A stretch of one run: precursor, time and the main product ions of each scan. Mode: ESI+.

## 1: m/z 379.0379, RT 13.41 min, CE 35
mz_array = { 309.9725, 310.9572 };
intensity_array = { 324, 1000 };

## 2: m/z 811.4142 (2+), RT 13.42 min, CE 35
mz_array = { 666.2134, 666.9480, 680.2969, 681.4534, 722.7136, 723.4177, 727.8936, 728.5796, 736.7177, 737.5040, 787.8855, 788.5526, 793.6804, 801.7957, 994.5502, 995.4619, 1065.4084, 1066.4690, 1164.5371, 1165.5477, 1166.5740, 1221.6543, 1222.6519 };
intensity_array = { 115, 32, 581, 32, 120, 56, 50, 31, 1000, 308, 45, 194, 96, 52, 34, 32, 31, 78, 115, 144, 63, 45, 48 };

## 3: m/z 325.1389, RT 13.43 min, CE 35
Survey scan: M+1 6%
mz_array = { 146.1030, 212.0699, 268.1571, 269.1892, 307.7622 };
intensity_array = { 628, 41, 1000, 398, 566 };

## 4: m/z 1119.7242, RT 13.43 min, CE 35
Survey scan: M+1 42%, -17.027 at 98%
mz_array = { 988.1001 };
intensity_array = { 1000 };

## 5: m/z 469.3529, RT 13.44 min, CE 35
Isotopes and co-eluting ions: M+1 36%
mz_array = { 179.0701, 227.0363, 235.2876, 240.0564, 243.0734, 247.1708, 289.0390, 297.2447, 303.8142, 307.3103, 308.2440, 314.8572, 319.2019, 320.9584, 323.3918, 330.1776, 339.8396, 352.8997, 365.1797, 367.0513, 369.1976, 371.2565, 378.4586, 403.7841, 406.6522, 411.1377, 413.1898, 415.9610, 421.1763, 422.9279, 433.1500, 437.1896, 438.8037, 451.1186, 452.1293, 460.2226 };
intensity_array = { 537, 295, 66, 109, 117, 383, 95, 423, 47, 1000, 803, 56, 171, 123, 133, 147, 883, 355, 147, 318, 138, 192, 310, 99, 149, 80, 334, 128, 233, 284, 379, 52, 328, 801, 413, 656 };

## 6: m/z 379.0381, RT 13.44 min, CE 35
mz_array = { 309.9506, 310.9494 };
intensity_array = { 310, 1000 };

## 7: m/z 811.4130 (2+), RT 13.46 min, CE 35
mz_array = { 666.1146, 680.0983, 681.1804, 722.3492, 723.0532, 736.6039, 737.4853, 788.2196, 789.0665, 792.9936, 793.7889, 801.7260, 994.5210, 1065.4072, 1066.4727, 1164.5149, 1165.6006, 1166.5784, 1221.5536, 1222.6106 };
intensity_array = { 115, 560, 79, 46, 103, 1000, 200, 180, 44, 43, 108, 46, 36, 61, 52, 146, 130, 33, 44, 47 };

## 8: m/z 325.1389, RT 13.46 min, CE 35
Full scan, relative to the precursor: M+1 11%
mz_array = { 146.1038, 212.0459, 268.2025, 269.2681, 307.2072, 307.9879 };
intensity_array = { 893, 39, 1000, 373, 143, 702 };

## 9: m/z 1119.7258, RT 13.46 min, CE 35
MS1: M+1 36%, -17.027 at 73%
mz_array = { 963.0321, 1004.3994 };
intensity_array = { 371, 1000 };

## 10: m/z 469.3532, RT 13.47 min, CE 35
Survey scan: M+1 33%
mz_array = { 193.0275, 220.8060, 222.9108, 226.1299, 235.2268, 249.1574, 278.9537, 288.2344, 296.3472, 307.8494, 314.2391, 314.9483, 318.9401, 336.0432, 339.0350, 340.2026, 350.6789, 352.7118, 363.2316, 364.1501, 365.2576, 370.0836, 383.8613, 388.0872, 392.9878, 404.0230, 406.8445, 409.2558, 422.9723, 424.1090, 432.3311, 433.0953, 441.1673, 451.1399, 457.4337, 463.4283 };
intensity_array = { 148, 161, 74, 45, 105, 168, 96, 192, 171, 1000, 53, 105, 126, 226, 45, 208, 86, 71, 101, 69, 80, 117, 110, 62, 57, 246, 62, 87, 157, 200, 96, 109, 80, 680, 89, 48 };

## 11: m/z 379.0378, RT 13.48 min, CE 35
mz_array = { 309.9287, 310.9186 };
intensity_array = { 274, 1000 };

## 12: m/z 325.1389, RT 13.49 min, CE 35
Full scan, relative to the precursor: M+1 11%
mz_array = { 146.1302, 268.2219, 269.2855, 306.8715, 307.8473 };
intensity_array = { 1000, 437, 235, 89, 787 };

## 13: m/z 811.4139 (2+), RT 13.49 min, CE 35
mz_array = { 666.2713, 680.2203, 680.8703, 723.0215, 728.1379, 736.7018, 737.4276, 738.0887, 788.2916, 788.9829, 793.7889, 802.1422, 995.3625, 1065.5396, 1066.4912, 1164.5912, 1165.5730, 1166.5359, 1221.7295, 1222.5753, 1223.4822 };
intensity_array = { 137, 579, 120, 168, 73, 1000, 341, 30, 229, 88, 147, 43, 41, 59, 75, 116, 161, 57, 39, 61, 30 };

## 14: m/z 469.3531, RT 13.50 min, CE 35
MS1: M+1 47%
mz_array = { 181.1570, 189.1871, 193.0288, 218.2122, 271.0298, 277.0778, 278.8633, 281.2966, 307.0227, 308.1559, 325.8015, 337.1878, 352.9047, 375.2709, 379.0054, 380.9806, 393.8351, 397.9538, 402.8267, 423.3160, 427.6936, 442.0889, 451.1447, 452.1152, 453.0962 };
intensity_array = { 56, 47, 58, 54, 72, 38, 31, 84, 290, 1000, 64, 55, 73, 98, 38, 60, 46, 48, 39, 50, 55, 109, 402, 53, 42 };

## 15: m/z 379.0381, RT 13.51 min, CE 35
mz_array = { 310.0746, 310.9612 };
intensity_array = { 385, 1000 };

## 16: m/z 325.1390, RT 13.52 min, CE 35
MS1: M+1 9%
mz_array = { 146.0798, 268.1637, 269.1929, 307.1938, 307.8948 };
intensity_array = { 1000, 515, 201, 269, 732 };

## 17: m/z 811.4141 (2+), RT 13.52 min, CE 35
mz_array = { 666.1108, 680.1052, 680.8937, 722.6868, 723.5496, 727.7842, 736.6023, 737.4154, 788.1165, 788.9416, 793.2020, 794.0656, 801.7414, 994.4658, 1065.4900, 1066.4717, 1164.5518, 1165.5143, 1166.4697, 1221.5287, 1222.5156 };
intensity_array = { 152, 514, 90, 156, 54, 42, 1000, 249, 189, 68, 90, 49, 43, 42, 49, 51, 176, 130, 31, 56, 53 };

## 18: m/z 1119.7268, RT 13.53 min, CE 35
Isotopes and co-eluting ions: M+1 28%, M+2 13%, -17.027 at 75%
mz_array = { 344.3904, 721.5851, 888.2021, 987.3555, 1008.1121 };
intensity_array = { 238, 108, 48, 1000, 75 };

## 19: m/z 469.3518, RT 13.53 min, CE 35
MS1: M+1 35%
mz_array = { 184.1009, 192.1013, 231.1405, 247.1298, 260.1433, 283.3520, 308.1923, 311.1025, 315.8329, 335.0552, 336.2419, 340.1661, 351.2065, 355.0999, 362.7438, 371.1836, 373.3656, 376.2200, 378.0562, 380.4206, 382.7106, 392.7903, 394.9816, 408.4465, 422.9278, 424.1762, 425.5027, 431.4478, 434.1347, 440.7626, 450.9916, 452.2934, 461.3886 };
intensity_array = { 66, 52, 54, 153, 54, 188, 1000, 113, 31, 54, 42, 612, 120, 100, 35, 89, 53, 74, 107, 71, 238, 184, 158, 127, 202, 538, 94, 214, 52, 142, 444, 338, 110 };

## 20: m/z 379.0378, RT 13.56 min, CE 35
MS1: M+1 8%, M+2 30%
mz_array = { 309.9938, 310.9931 };
intensity_array = { 316, 1000 };

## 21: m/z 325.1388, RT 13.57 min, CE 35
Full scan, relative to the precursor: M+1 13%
mz_array = { 146.1046, 268.1338, 269.2204, 306.8417, 307.8931 };
intensity_array = { 1000, 756, 299, 98, 815 };

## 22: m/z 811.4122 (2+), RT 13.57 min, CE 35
mz_array = { 666.0660, 679.8000, 680.5026, 722.6579, 723.4655, 727.7234, 736.5997, 737.4820, 788.1682, 789.0009, 793.1481, 793.9963, 802.0727, 994.4983, 1065.5270, 1066.4907, 1164.5979, 1165.5500, 1166.5316, 1221.5486, 1222.5417 };
intensity_array = { 130, 224, 359, 89, 35, 34, 1000, 186, 170, 51, 51, 51, 66, 31, 42, 52, 145, 127, 31, 51, 46 };

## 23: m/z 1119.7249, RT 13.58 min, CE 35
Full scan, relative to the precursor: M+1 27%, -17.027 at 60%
mz_array = { 652.5482, 668.2892 };
intensity_array = { 465, 1000 };

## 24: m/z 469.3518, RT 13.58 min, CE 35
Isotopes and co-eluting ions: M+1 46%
mz_array = { 179.0402, 206.8923, 237.2172, 307.1757, 308.1810, 326.1085, 334.3489, 336.2334, 340.2001, 359.2156, 366.9889, 381.3210, 399.7761, 423.1626, 427.8928, 428.9050, 435.4008, 445.7364, 450.1885, 451.2965, 452.5123 };
intensity_array = { 32, 130, 120, 749, 139, 75, 258, 77, 1000, 62, 55, 133, 51, 104, 62, 69, 109, 166, 256, 253, 293 };

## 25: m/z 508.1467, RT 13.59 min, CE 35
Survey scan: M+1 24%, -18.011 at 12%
mz_array = { 183.1984, 207.1594, 225.1371, 284.1330, 345.9130, 369.1670, 386.1626, 387.0321, 489.8647 };
intensity_array = { 85, 141, 1000, 90, 530, 43, 34, 190, 50 };

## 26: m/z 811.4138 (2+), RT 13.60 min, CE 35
mz_array = { 666.2009, 680.1725, 680.9618, 722.7454, 723.5846, 728.0441, 736.6483, 737.4340, 788.1416, 789.0208, 793.5368, 801.7672, 994.4210, 995.5309, 1065.5537, 1066.5199, 1164.5405, 1165.5100, 1166.6023, 1221.5688, 1222.6155 };
intensity_array = { 137, 523, 135, 95, 50, 69, 1000, 260, 168, 124, 85, 46, 31, 49, 74, 57, 92, 144, 58, 46, 74 };

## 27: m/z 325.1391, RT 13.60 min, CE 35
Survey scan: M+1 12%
mz_array = { 146.0600, 212.1475, 268.1192, 269.2383, 307.1909, 307.8116 };
intensity_array = { 487, 31, 1000, 360, 62, 411 };

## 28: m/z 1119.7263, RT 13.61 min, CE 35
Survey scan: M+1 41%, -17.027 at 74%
mz_array = { 716.3529, 781.3652, 896.0851 };
intensity_array = { 76, 1000, 493 };

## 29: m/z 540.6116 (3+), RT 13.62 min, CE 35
mz_array = { 231.1516, 307.8687, 316.0289, 332.2892, 346.4402, 348.1766, 349.4498, 365.3569, 378.0732, 379.2038, 381.2340, 404.8414, 407.8547, 411.1977, 412.4614, 425.4722, 444.3571, 465.0009, 483.1500, 491.1930, 494.7932, 496.0003, 508.7319, 520.3568, 521.8631, 523.2642, 524.5362, 525.5926, 582.4906, 709.8617, 723.4435, 736.4456, 812.6078, 976.3000, 1163.8110, 1358.8729 };
intensity_array = { 98, 73, 82, 80, 154, 53, 48, 73, 145, 192, 50, 118, 282, 130, 87, 59, 84, 383, 235, 405, 105, 49, 170, 318, 121, 167, 341, 316, 177, 227, 419, 1000, 272, 99, 44, 167 };

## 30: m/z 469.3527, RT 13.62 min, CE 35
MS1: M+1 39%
mz_array = { 161.9533, 251.2417, 256.9081, 290.1033, 301.9481, 305.9675, 307.0916, 308.0771, 321.1942, 322.2359, 337.7925, 340.1380, 353.2295, 371.2804, 373.7937, 379.1651, 382.1291, 383.9859, 389.1434, 393.9923, 407.1613, 420.9885, 423.9679, 427.6709, 433.1161, 434.1249, 451.2005, 454.3653, 456.1176 };
intensity_array = { 31, 129, 75, 181, 83, 76, 928, 224, 86, 282, 146, 455, 338, 240, 71, 90, 71, 31, 160, 146, 119, 53, 115, 62, 117, 38, 1000, 122, 227 };

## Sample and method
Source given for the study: Brassica oleracea var. capitata
Acquired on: LTQ-FT (Thermo Fisher Scientific)
Sample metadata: tissue: leaf; organism: Brassica oleracea var. capitata; cultivar: T-767
Project: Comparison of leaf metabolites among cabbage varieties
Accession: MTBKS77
